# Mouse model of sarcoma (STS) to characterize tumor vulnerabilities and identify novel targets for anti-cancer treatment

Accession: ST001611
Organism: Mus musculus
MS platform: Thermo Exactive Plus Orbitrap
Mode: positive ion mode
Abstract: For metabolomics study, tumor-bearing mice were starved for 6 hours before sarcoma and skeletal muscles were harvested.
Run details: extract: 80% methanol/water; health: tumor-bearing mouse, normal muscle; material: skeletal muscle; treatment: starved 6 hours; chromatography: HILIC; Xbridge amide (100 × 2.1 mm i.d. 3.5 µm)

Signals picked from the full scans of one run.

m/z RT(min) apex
87.287 5.43 4.8e4
758.476 5.45 3.3e4
820.585 5.47 4.4e5
141.139 5.47 1.4e5
758.496 5.47 9.9e4
291.070 5.47 9.4e4
818.606 5.47 9.2e4
537.169 5.47 3.1e4
189.892 5.47 2.1e4
780.552 5.50 2.4e5
767.577 5.50 1.2e5
796.526 5.50 7.2e4
716.523 5.50 4.4e4
119.035 5.50 2.1e4
144.150 5.52 3.6e4
743.541 5.52 2.2e4
81.289 5.57 1.9e4
246.165 5.62 2.6e4
578.374 5.62 2.1e4
152.057 5.64 2.4e5
139.050 5.64 1.9e5
724.528 5.64 8.3e4
434.032 5.64 1.9e4
766.574 5.67 2.5e5
268.104 5.67 2.8e4
769.557 5.67 2.2e4
89.730 5.67 2.1e4
721.557 5.69 6.1e4
300.947 5.69 3.8e4
797.529 5.69 3.6e4
413.266 5.69 3.2e4
578.039 5.69 1.9e4
784.659 5.72 2.7e4
784.644 5.72 2.4e4
126.066 5.72 2.3e4
268.152 5.72 2.2e4
218.943 5.74 2.8e4
130.134 5.79 1.1e5
435.167 5.79 2.7e4
266.139 5.81 1.1e5
87.287 5.84 7.2e4
742.538 5.84 4.9e4
787.595 5.86 9.9e4
84.286 5.86 2.5e4
114.091 5.89 2.8e5
720.554 5.89 1.3e5
160.133 5.89 6.4e4
92.733 5.89 3.0e4
186.160 5.89 2.3e4
759.501 5.89 2.1e4
87.175 5.91 1.9e5
750.544 5.91 9.4e4
284.973 5.91 9.1e4
268.999 5.91 8.7e4
136.940 5.91 7.2e4
186.996 5.91 5.7e4
144.982 5.91 5.4e4
399.347 5.91 3.3e4
430.244 5.91 2.6e4
804.590 5.91 2.4e4
700.529 5.91 2.3e4
251.126 5.91 2.3e4
376.218 5.91 2.2e4
822.542 5.94 2.6e4
366.976 5.94 2.1e4
142.134 5.96 2.1e5
138.055 5.96 1.3e5
221.170 5.96 7.7e4
114.066 5.99 4.4e5
769.593 5.99 8.2e4
158.118 5.99 3.7e4
823.604 5.99 3.3e4
102.128 5.99 2.3e4
274.165 6.01 4.4e4
162.128 6.01 2.7e4
92.844 6.01 2.0e4
131.064 6.03 4.3e4
796.584 6.06 2.5e5
747.574 6.06 1.6e5
768.589 6.06 1.6e5
92.732 6.06 7.0e4
120.966 6.16 2.7e4
143.129 6.19 2.1e4
746.570 6.24 3.5e5
794.604 6.24 1.8e5
742.575 6.24 1.3e5
726.544 6.26 5.1e4
748.576 6.26 4.2e4
718.574 6.26 3.6e4
745.593 6.26 3.6e4
104.107 6.33 2.1e5
104.992 6.33 1.1e5
178.134 6.33 9.6e4
112.896 6.33 5.5e4
245.096 6.33 4.3e4
96.922 6.33 2.8e4
80.948 6.33 2.4e4
349.082 6.36 3.1e4
84.509 6.38 4.9e4
487.179 6.41 4.7e4
120.076 6.41 4.0e4
744.590 6.43 8.2e4
244.093 6.46 4.2e5
92.733 6.46 2.1e5
244.155 6.46 1.1e5
342.073 6.46 9.5e4
92.844 6.46 8.6e4
266.075 6.46 7.5e4
90.066 6.46 2.3e4
217.082 6.46 1.9e4
88.076 6.48 5.0e5
792.554 6.48 4.8e5
114.091 6.48 3.4e5
772.585 6.48 3.0e5
149.024 6.48 2.6e5
74.097 6.48 1.7e5
184.064 6.48 8.5e4
302.197 6.48 7.6e4
81.618 6.48 3.6e4
188.061 6.48 3.3e4
745.623 6.48 2.2e4
820.620 6.48 1.9e4
123.055 6.50 1.9e5
84.620 6.50 3.7e4
770.601 6.50 3.3e4
788.612 6.50 3.0e4
768.552 6.50 2.9e4
737.579 6.50 2.8e4
147.092 6.50 2.6e4
206.095 6.50 2.4e4
814.536 6.50 2.2e4
860.617 6.50 2.1e4
159.092 6.52 1.2e5
208.170 6.52 2.4e4
283.149 6.52 2.3e4
140.002 6.55 2.0e5
124.024 6.55 2.0e5
103.050 6.55 8.1e4
232.166 6.55 6.1e4
120.085 6.57 8.6e4
120.084 6.57 8.3e4
166.092 6.57 5.9e4
170.060 6.57 4.5e4
235.093 6.57 3.4e4
813.684 6.57 2.1e4
146.060 6.59 3.9e5
118.065 6.59 1.8e5
91.054 6.59 1.3e5
116.118 6.59 1.1e5
144.081 6.59 1.0e5
84.509 6.59 1.0e5
132.081 6.59 8.9e4
93.070 6.59 5.4e4
81.618 6.59 3.6e4
400.171 6.59 3.1e4
462.343 6.59 2.5e4
102.046 6.59 2.4e4
121.065 6.59 2.0e4
290.196 6.59 1.9e4
107.049 6.61 9.2e4
260.186 6.61 6.1e4
178.036 6.61 3.6e4
79.054 6.61 3.1e4
131.049 6.62 1.9e5
127.123 6.62 7.0e4
167.084 6.62 6.1e4
205.094 6.62 4.2e4
249.061 6.62 2.5e4
496.341 6.62 2.4e4
119.073 6.62 1.9e4
149.060 6.64 1.8e5
121.078 6.64 5.5e4
185.140 6.64 3.3e4
264.055 6.64 3.2e4
232.174 6.64 3.1e4
94.065 6.64 2.6e4
120.088 6.64 2.6e4
130.050 6.64 2.1e4
245.077 6.66 1.5e5
227.079 6.66 1.1e5
248.078 6.66 4.4e4
155.045 6.66 3.2e4
85.027 6.66 3.0e4
366.187 6.66 2.2e4
772.527 6.66 2.2e4
257.074 6.68 1.7e5
166.080 6.68 1.2e5
273.049 6.68 9.1e4
256.097 6.68 9.0e4
209.092 6.68 5.2e4
463.302 6.68 4.1e4
270.111 6.68 3.6e4
144.139 6.68 2.1e4
233.146 6.68 2.0e4
192.066 6.68 2.0e4
169.134 6.70 1.7e5
85.029 6.70 1.4e5
233.152 6.70 1.1e5
209.056 6.70 7.5e4
173.081 6.70 5.8e4
195.063 6.70 4.2e4
165.051 6.72 4.0e5
254.136 6.72 2.2e5
211.144 6.72 9.8e4
210.050 6.72 6.9e4
243.053 6.72 3.9e4
133.108 6.72 3.6e4
179.045 6.72 2.2e4
128.107 6.72 2.1e4
232.139 6.74 7.8e4
756.552 6.74 7.7e4
274.274 6.74 5.2e4
314.092 6.74 4.5e4
115.095 6.74 2.5e4
296.089 6.74 2.0e4
87.100 6.77 4.6e5
856.583 6.77 1.9e5
298.097 6.77 1.4e5
283.033 6.77 1.0e5
286.115 6.77 9.0e4
872.557 6.77 6.8e4
203.139 6.77 5.0e4
546.333 6.77 3.8e4
238.094 6.77 3.1e4
170.137 6.77 2.3e4
829.555 6.77 2.2e4
272.098 6.77 2.0e4
136.076 6.77 2.0e4
101.107 6.79 1.4e5
140.038 6.79 1.1e5
166.095 6.79 6.1e4
288.290 6.79 3.0e4
172.145 6.79 3.0e4
419.171 6.79 2.2e4
198.008 6.79 1.9e4
114.128 6.81 2.6e5
87.044 6.81 1.4e5
141.102 6.81 6.4e4
288.076 6.81 4.6e4
132.109 6.81 4.5e4
403.193 6.81 2.1e4
200.041 6.81 2.1e4
798.542 6.83 6.6e4
160.108 6.83 3.8e4
162.998 6.83 3.6e4
578.443 6.83 2.8e4
242.114 6.83 2.7e4
175.072 6.83 1.9e4
137.046 6.85 4.1e5
247.094 6.85 2.6e5
102.103 6.85 1.6e5
152.057 6.85 1.6e5
284.099 6.85 1.2e5
322.055 6.85 8.9e4
306.081 6.85 7.6e4
546.489 6.85 4.1e4
166.073 6.85 4.0e4
227.087 6.85 2.7e4
286.034 6.85 2.4e4
255.134 6.85 2.3e4
188.055 6.85 2.0e4
175.058 6.88 1.2e5
302.197 6.88 8.7e4
200.086 6.88 7.2e4
124.087 6.92 1.6e5
202.119 6.92 9.3e4
111.067 6.92 4.8e4
304.212 6.92 3.9e4
137.059 6.92 3.4e4
113.060 6.92 3.2e4
176.023 6.92 2.5e4
159.028 6.94 1.3e5
160.046 6.94 1.3e5
244.080 6.94 1.2e5
132.077 6.94 1.0e5
195.121 6.94 6.3e4
260.053 6.94 6.0e4
116.071 6.94 5.2e4
116.118 6.94 5.2e4
122.081 6.94 4.8e4
172.095 6.94 4.7e4
104.071 6.94 4.7e4
183.113 6.94 4.3e4
86.060 6.94 3.0e4
186.076 6.94 2.4e4
95.060 6.94 2.4e4
138.055 6.94 2.2e4
270.060 6.94 2.0e4
131.071 6.94 1.9e4
116.986 6.97 2.7e5
130.086 6.97 2.2e5
84.081 6.97 1.5e5
175.002 6.97 6.7e4
248.081 6.97 6.1e4
200.128 6.97 6.1e4
130.159 6.97 5.8e4
175.119 6.97 4.4e4
204.087 6.97 3.7e4
255.119 6.97 3.4e4
154.084 6.97 3.2e4
271.097 6.97 2.7e4
135.044 6.97 2.5e4
144.066 6.97 2.2e4
132.119 6.97 2.2e4
416.261 6.97 2.2e4
288.181 6.97 1.9e4
83.086 6.99 5.1e5
101.071 6.99 2.8e5
143.036 6.99 2.5e5
230.070 6.99 1.7e5
176.066 6.99 1.3e5
152.047 6.99 1.3e5
132.098 6.99 1.2e5
214.093 6.99 1.2e5
205.048 6.99 1.1e5
247.058 6.99 1.1e5
236.150 6.99 1.0e5
232.103 6.99 8.8e4
219.134 6.99 5.9e4
119.019 6.99 5.4e4
229.086 6.99 5.4e4
131.118 6.99 5.2e4
184.064 6.99 5.1e4
236.125 6.99 4.7e4
219.027 6.99 3.4e4
146.165 6.99 3.3e4
172.097 6.99 3.3e4
236.075 6.99 3.3e4
192.160 6.99 3.2e4
134.996 6.99 3.0e4
85.065 6.99 2.7e4
252.102 6.99 2.5e4
319.154 6.99 2.4e4
342.170 6.99 2.4e4
359.125 6.99 2.2e4
301.143 6.99 2.1e4
192.040 6.99 2.0e4
146.093 6.99 1.9e4
224.113 7.01 4.5e5
262.069 7.01 2.9e5
203.053 7.01 1.8e5
206.103 7.01 8.8e4
102.128 7.01 6.9e4
150.078 7.01 6.6e4
154.044 7.01 4.0e4
251.075 7.01 3.4e4
267.049 7.01 3.3e4
183.044 7.01 3.1e4
376.223 7.01 3.0e4
176.056 7.01 2.6e4
98.071 7.01 2.5e4
148.097 7.01 2.5e4
182.082 7.01 2.4e4
130.098 7.01 2.4e4
252.145 7.01 2.3e4
240.109 7.01 2.2e4
198.989 7.01 2.0e4
198.038 7.01 2.0e4
220.133 7.01 2.0e4
116.107 7.03 1.6e5
588.111 7.03 8.3e4
363.174 7.03 4.6e4
180.100 7.03 2.8e4
253.119 7.03 2.7e4
192.102 7.03 2.4e4
99.531 7.03 2.4e4
152.057 7.03 2.3e4
208.134 7.03 2.0e4
143.995 7.05 4.2e4
221.092 7.05 3.3e4
134.045 7.05 2.4e4
284.047 7.05 2.2e4
118.093 7.07 2.6e5
102.055 7.07 9.5e4
170.048 7.07 7.9e4
99.979 7.07 6.8e4
102.103 7.10 9.1e4
189.123 7.10 5.7e4
240.121 7.10 4.7e4
247.177 7.10 4.7e4
183.062 7.10 3.7e4
176.140 7.10 3.7e4
103.006 7.10 3.5e4
84.995 7.10 3.3e4
335.218 7.12 4.8e5
181.029 7.12 3.4e5
216.055 7.12 3.1e5
200.077 7.12 2.7e5
283.163 7.12 2.3e5
166.052 7.12 1.8e5
101.008 7.12 1.7e5
82.537 7.12 1.6e5
158.129 7.12 1.4e5
232.049 7.12 1.4e5
248.027 7.12 8.8e4
274.092 7.12 8.0e4
180.979 7.12 7.6e4
87.026 7.12 7.1e4
236.163 7.12 6.9e4
229.032 7.12 6.9e4
